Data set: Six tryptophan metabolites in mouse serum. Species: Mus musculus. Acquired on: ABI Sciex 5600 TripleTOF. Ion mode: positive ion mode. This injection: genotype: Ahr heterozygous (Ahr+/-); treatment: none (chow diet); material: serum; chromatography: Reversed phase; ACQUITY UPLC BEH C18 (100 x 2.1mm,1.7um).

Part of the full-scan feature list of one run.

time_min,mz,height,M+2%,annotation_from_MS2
0.87,110.0082,8.3e3,-,
0.95,158.9637,7.0e3,-,
1.08,203.0524,1.2e5,-,
1.08,383.1160,7.5e4,4,
1.08,140.0675,3.7e3,-,
1.08,261.0097,2.4e3,-,
1.08,169.9854,1.5e3,-,
1.12,365.1029,1.5e3,-,
1.12,127.0388,1.4e3,-,
1.12,85.0276,1.3e3,-,
1.17,427.0950,1.1e4,-,
1.17,116.0703,8.3e3,-,
1.17,70.0646,2.8e3,-,
1.21,144.1014,3.7e4,-,
1.25,689.2102,2.0e3,-,
1.25,60.0440,1.6e3,-,
1.30,157.0104,3.0e3,-,
1.34,160.1330,3.4e4,-,
1.38,274.1041,1.9e3,-,
1.43,118.0860,2.7e4,-,
1.47,79.0207,3.6e4,-,
1.47,217.0681,1.1e4,-,
1.47,130.0855,5.4e3,-,
1.47,189.1232,1.8e3,-,
1.51,150.0577,2.9e4,-,
1.51,215.0158,1.4e4,-,
1.51,133.0311,1.4e4,-,
1.51,123.0547,7.4e3,-,
1.51,262.1278,6.6e3,-,
1.51,308.0915,3.7e3,-,
1.51,556.1360,2.1e3,-,
1.51,404.1770,1.4e3,-,
1.51,427.0981,1.2e3,-,
1.56,335.9775,5.6e3,-,
1.56,236.9976,1.7e3,-,
1.56,233.9823,1.7e3,-,
1.56,205.9865,1.1e3,-,
1.69,130.0494,6.0e3,-,
1.73,290.1347,3.8e3,-,
1.73,312.1116,3.7e3,-,
1.73,248.1492,2.1e3,-,
1.73,294.1009,1.3e3,-,
1.77,182.0810,5.8e4,1,
1.77,307.0834,3.2e4,-,
1.77,165.0543,3.0e4,1,
1.77,613.1578,2.7e4,14,
1.77,136.0753,2.2e4,-,
1.77,123.0437,6.1e3,-,
1.77,147.0437,4.4e3,-,
1.77,635.1399,3.5e3,-,
1.77,267.0587,2.7e3,-,
1.77,119.0486,2.6e3,-,
1.77,204.0628,2.4e3,-,
1.77,667.0750,2.0e3,-,
1.77,484.1167,2.0e3,31,
1.81,333.0865,2.3e4,8,
1.81,202.1800,6.0e3,-,
1.81,355.0692,2.2e3,-,
1.90,326.1242,1.5e3,-,
1.94,407.9989,7.9e3,-,
1.94,344.1340,3.8e3,2,
1.94,290.9798,3.8e3,-,
1.94,101.0230,2.6e3,-,
1.94,289.9726,2.0e3,-,
1.94,141.0155,1.7e3,-,
2.12,248.1493,4.7e3,-,
2.12,229.1544,1.8e3,-,
2.16,388.1102,3.3e3,-,
2.25,386.1124,3.3e3,-,
2.25,137.0453,2.7e3,-,
2.25,455.0892,1.8e3,-,
2.33,132.1016,6.6e4,-,C6H14NO2+
2.33,86.0960,2.1e4,-,
2.33,155.0815,2.7e3,-,
2.33,154.0834,1.1e3,-,
2.38,466.1044,1.6e3,-,
2.42,294.1548,1.8e4,-,
2.42,276.1439,8.9e3,-,
2.42,316.1366,2.0e3,-,
2.64,367.1501,1.3e3,-,
2.94,311.1237,1.2e4,-,
2.98,166.0860,1.1e5,-,
2.98,120.0803,9.1e4,-,
3.11,310.1282,3.2e3,-,
3.20,87.0801,4.7e3,-,
3.20,205.0157,1.9e3,-,
3.20,127.0724,1.3e3,-,
3.24,297.1440,1.3e3,-,
3.28,225.0737,3.0e3,-,
3.28,334.1334,3.0e3,-,
3.33,130.0859,1.3e3,-,
3.37,217.1040,1.7e4,-,
3.41,337.0874,1.3e3,-,
3.46,406.1625,2.4e3,-,
3.50,232.1538,4.6e4,-,
3.54,221.0916,1.5e3,-,
3.58,367.1494,8.2e3,-,
3.67,188.0699,1.5e5,-,
3.67,205.0967,1.2e5,-,
3.67,227.0782,5.6e3,-,
4.02,239.0890,1.5e3,-,
4.15,195.0809,8.7e3,-,
4.23,227.0889,3.2e4,-,
4.23,151.0750,5.4e3,-,
4.23,123.0799,4.9e3,-,
4.23,231.1202,2.2e3,-,
4.23,187.0962,2.1e3,-,
4.23,258.0179,1.6e3,-,
4.32,195.0624,6.3e3,-,
4.32,137.0592,1.4e3,-,
4.40,213.0728,5.2e3,-,
4.40,173.0802,2.8e3,-,
4.79,377.1446,1.1e3,-,
4.84,246.1697,9.2e3,-,
4.84,180.0652,1.7e3,-,
4.88,275.1464,3.0e3,-,
4.92,257.9804,1.6e3,-,
4.97,211.0942,2.5e3,-,
4.97,144.1014,1.4e3,-,
5.01,246.1700,2.2e3,-,
5.05,257.0992,1.5e3,-,
5.05,239.0891,1.2e3,-,
5.05,217.1060,1.1e3,-,
5.18,245.1353,1.3e3,-,
5.18,207.0623,1.1e3,-,
5.22,209.0778,3.7e3,-,
5.22,241.1037,1.6e3,-,
5.35,227.0888,1.7e4,-,
5.35,187.0963,8.2e3,-,
5.40,319.1717,3.3e3,-,
5.44,241.1044,1.4e3,-,
5.61,209.0781,4.1e4,-,
5.61,123.0798,4.6e3,-,
5.61,169.0856,3.2e3,-,
5.61,141.0904,2.9e3,-,
5.61,151.0745,2.3e3,-,
5.61,258.0182,1.8e3,-,
5.61,95.0850,1.4e3,-,
5.70,271.1142,4.2e3,-,
5.74,289.1614,2.4e3,-,
5.79,285.1305,8.4e3,-,
5.79,227.1277,3.6e3,-,
5.92,821.3667,4.1e5,-,
5.92,820.8647,2.4e5,-,
5.92,566.8866,1.7e3,-,
5.92,425.1690,1.2e3,-,
5.92,283.1154,1.2e3,-,
6.04,770.3417,2.5e4,-,
6.04,253.1039,1.3e3,-,
6.13,307.0784,5.2e3,-,
6.17,157.0857,3.6e3,-,
6.17,707.4083,1.3e3,-,
6.22,333.1879,2.5e3,-,
6.22,255.1196,2.2e3,-,
6.26,181.0831,1.1e3,-,
6.39,241.1039,2.6e4,-,
6.39,201.1117,1.7e4,-,
6.39,447.0917,6.4e3,-,
6.43,208.0966,1.6e3,-,
6.48,260.1852,2.8e3,-,
6.52,255.1197,2.0e3,-,
6.56,377.2138,2.2e3,-,
6.56,197.1166,1.8e3,-,
6.74,241.1047,5.8e4,-,
6.74,201.1116,7.1e3,-,
6.74,313.0605,3.2e3,-,
6.91,223.0937,3.3e3,-,
6.91,421.2404,2.1e3,-,
6.91,299.1459,2.0e3,-,
6.99,347.2033,1.5e3,-,
7.04,109.1007,3.2e3,-,
7.08,267.1197,1.1e3,-,
7.12,441.1145,1.7e3,-,
7.21,465.2656,1.4e3,-,
7.30,391.2289,1.4e3,-,
7.38,211.0931,6.4e4,-,
7.38,171.1006,6.1e4,-,
7.38,125.0954,3.9e4,-,
7.38,233.0752,6.5e3,-,
7.43,283.0497,4.4e3,-,
7.43,284.0555,2.5e3,-,
7.47,215.1273,3.0e4,-,
7.47,157.0853,1.5e3,-,
7.47,474.1541,1.2e3,-,
7.51,313.1615,8.2e3,-,
7.51,195.0985,3.7e3,-,
7.51,311.1458,3.4e3,-,
7.51,271.1524,1.5e3,-,
7.60,255.1199,4.8e4,-,
7.60,185.1140,7.5e3,-,
7.60,233.1375,6.6e3,-,
7.60,518.1781,2.9e3,-,
7.60,327.0753,2.8e3,-,
7.60,277.1011,2.1e3,-,
7.64,435.2539,1.7e3,-,
7.64,917.5412,1.3e3,39,
7.69,313.1614,8.7e3,-,
7.69,273.1691,4.9e3,-,
7.77,977.2383,1.1e4,-,
7.77,195.0989,2.1e3,-,
8.16,195.0985,1.6e3,-,
8.20,237.1090,3.5e3,-,
8.20,267.1194,1.8e3,-,
8.20,197.1163,1.6e3,-,
8.38,249.1088,1.4e3,-,
8.59,537.2617,2.1e4,-,
8.59,247.1531,1.8e4,-,
8.59,185.1165,6.8e3,-,
8.59,515.2768,4.7e3,-,
8.59,225.1087,3.7e3,-,
8.59,139.1107,3.2e3,-,
8.59,341.0909,2.5e3,-,
8.59,292.2100,2.2e3,-,
8.59,211.1318,1.6e3,-,
8.63,269.1347,2.0e5,-,
8.63,229.1424,1.8e5,1,
8.63,546.2095,2.1e4,-,
8.63,531.2448,7.3e3,-,
8.63,171.1006,7.1e3,-,
8.63,291.1168,5.9e3,-,
8.63,549.2179,5.5e3,-,
8.63,559.2438,3.2e3,-,
8.63,285.1048,2.1e3,-,
8.63,836.3175,1.6e3,-,
8.63,544.2151,1.6e3,-,
8.63,303.0724,1.5e3,-,
8.63,268.2889,1.3e3,-,
8.63,493.2957,1.3e3,-,
8.76,300.0648,5.8e3,-,
8.81,293.1338,1.1e3,-,
9.24,281.1354,1.1e3,-,
9.37,853.9645,1.9e3,-,
9.37,854.0906,1.8e3,-,
9.37,854.2145,1.6e3,-,
9.37,759.3027,1.5e3,-,
9.37,853.8383,1.5e3,-,
9.37,759.1918,1.3e3,-,
9.37,975.9600,1.3e3,-,
9.37,975.8148,1.2e3,-,
9.37,976.1038,1.2e3,-,
9.37,759.0803,1.2e3,-,
9.63,283.1505,6.6e4,2,
9.63,243.1580,1.9e4,2,
9.63,261.1685,1.2e4,-,
9.63,314.0797,1.8e3,-,
9.63,306.2261,1.5e3,-,
9.63,565.2935,1.4e3,-,
9.63,305.1329,1.2e3,-,
9.76,327.1768,7.6e3,-,
9.76,287.1846,2.1e3,-,
9.76,514.2820,1.1e3,20,
9.80,199.1324,1.8e4,-,
9.80,311.0810,4.8e3,-,
9.80,153.1266,4.4e3,-,
9.93,225.1093,3.0e3,-,
9.93,185.1160,1.3e3,-,
10.02,213.1092,7.8e3,-,
10.15,359.2574,3.0e3,-,
10.15,211.1327,1.5e3,-,
10.19,972.0265,1.5e3,-,
10.23,930.2653,4.2e3,-,
10.23,930.3655,4.1e3,-,
10.23,930.1648,3.7e3,-,
10.23,930.4673,3.0e3,-,
10.23,845.7878,2.7e3,-,
10.23,845.6961,2.6e3,-,
10.23,845.9690,2.3e3,-,
10.23,930.0652,2.3e3,-,
10.23,845.8786,2.2e3,-,
10.23,930.6665,1.9e3,-,
10.23,972.1394,1.9e3,-,
10.23,930.7655,1.3e3,-,
10.23,845.6053,1.2e3,-,
10.23,246.2421,1.1e3,-,
10.32,295.1513,1.8e3,-,
10.36,266.1722,1.9e3,-,
10.40,311.1452,1.4e3,-,
10.45,373.2739,2.6e3,-,
10.49,970.2499,2.2e4,-,
10.49,970.3610,1.9e4,-,
10.49,970.5841,1.5e4,-,
10.49,970.6958,1.4e4,-,
10.49,970.9195,8.2e3,-,
10.49,970.1389,7.4e3,-,
10.49,971.0273,6.1e3,-,
10.49,873.5285,4.5e3,-,
10.49,873.6284,3.9e3,-,
10.49,873.4277,3.7e3,-,
10.49,873.3240,3.5e3,-,
10.49,972.8057,3.4e3,-,
10.49,972.6916,3.2e3,-,
10.49,970.0274,3.2e3,-,
10.49,873.7290,3.1e3,-,
10.49,973.1379,2.6e3,-,
10.49,969.9179,2.6e3,-,
10.49,972.5818,2.2e3,-,
10.49,988.3667,1.6e3,-,
10.49,976.2440,1.6e3,-,
10.49,976.1311,1.4e3,-,
10.49,873.9313,1.3e3,-,
10.49,975.2450,1.3e3,-,
10.49,988.2544,1.2e3,-,
10.49,988.7014,1.2e3,-,
10.49,975.4667,1.2e3,-,
10.49,875.8257,1.2e3,-,
10.49,975.0253,1.1e3,-,
10.53,383.1667,3.8e3,-,
10.53,319.1601,1.6e3,-,
10.58,948.6875,4.3e3,-,
10.62,968.4730,1.4e4,-,
10.62,968.2479,6.9e3,-,
10.62,971.1396,3.5e3,-,
10.62,971.2517,2.6e3,-,
10.62,971.3618,1.8e3,-,
10.62,974.5792,1.8e3,-,
10.62,973.3604,1.4e3,-,
10.62,974.3553,1.4e3,-,
10.62,973.4725,1.2e3,-,
10.62,974.9144,1.2e3,-,
10.66,968.8055,1.1e4,-,
10.66,968.3615,6.2e3,-,
10.66,968.1392,3.1e3,-,
10.66,971.4736,1.3e3,-,
10.66,969.3637,1.1e3,-,
10.71,297.1667,1.0e5,-,
10.71,275.1851,3.9e4,-,
10.71,258.1781,5.3e3,-,
10.71,171.1013,1.7e3,-,
10.92,982.0272,6.1e3,-,
10.92,981.8068,2.7e3,-,
10.92,981.6900,1.3e3,-,
10.92,984.3592,1.3e3,-,
10.97,213.1478,2.6e3,-,
10.97,441.2080,2.1e3,-,
10.97,277.1882,1.4e3,-,
10.97,253.1411,1.2e3,-,
11.10,373.2729,6.6e4,3,
11.10,355.2622,2.1e4,-,
11.10,391.2827,1.0e4,-,
11.10,431.2757,8.3e3,-,
11.10,397.1817,7.0e3,3,
11.10,549.2357,1.5e3,-,
11.14,375.2003,1.2e3,-,
11.18,467.1504,3.7e3,-,
11.18,251.1270,1.8e3,-,
11.22,923.5721,1.5e3,-,
11.27,373.2731,2.3e4,-,
11.27,355.2626,5.2e3,-,
11.27,239.1247,2.1e3,-,
11.44,389.2670,6.8e4,-,
11.44,353.2462,5.2e4,-,
11.44,371.2569,2.6e4,-,
11.44,429.2593,2.1e4,-,
11.44,335.2359,4.7e3,-,
11.44,543.2414,1.8e3,-,
11.44,426.2514,1.5e3,-,
11.48,391.2829,6.7e4,-,
11.48,373.2728,5.6e4,-,
11.48,431.2754,4.4e4,-,
11.48,355.2618,2.2e4,-,
11.53,397.1814,1.0e4,-,
11.53,407.2777,9.2e3,-,
11.53,455.3134,1.6e3,-,
11.53,473.3231,1.3e3,-,
11.61,237.1474,1.9e3,-,
11.61,277.1401,1.2e3,-,
11.66,250.1770,3.9e3,-,
11.66,228.1948,2.8e3,-,
11.74,311.1819,3.0e4,1,
11.74,271.1894,7.0e3,-,
11.74,289.2001,6.0e3,-,
11.74,407.2778,2.1e3,-,
11.74,429.2594,1.3e3,-,
11.83,277.1403,1.2e3,-,
11.96,227.1631,1.4e3,-,
12.00,411.1970,7.3e4,-,
12.00,389.2160,3.4e4,-,
12.00,257.1737,6.4e3,-,
12.09,389.2665,6.2e3,-,
12.09,512.3323,2.9e3,-,
12.09,534.3138,2.3e3,-,
12.09,429.2575,1.4e3,-,
12.13,457.3294,1.5e3,-,
12.22,309.1296,4.4e3,-,
12.22,371.2565,1.7e3,-,
12.26,331.2104,1.3e3,-,
12.30,425.2130,1.5e5,-,
12.30,403.2315,6.3e4,-,
12.30,385.2212,1.3e4,-,
12.30,420.2579,5.6e3,-,
12.30,257.1742,4.7e3,-,
12.30,459.1516,4.2e3,-,
12.30,448.2893,3.2e3,-,
12.30,397.1816,2.5e3,-,
12.30,253.1417,1.6e3,-,
12.30,275.1239,1.4e3,-,
12.35,373.2729,1.3e5,-,
12.35,355.2623,1.0e5,-,
12.35,431.2754,3.8e4,-,
12.35,426.3196,1.2e4,-,
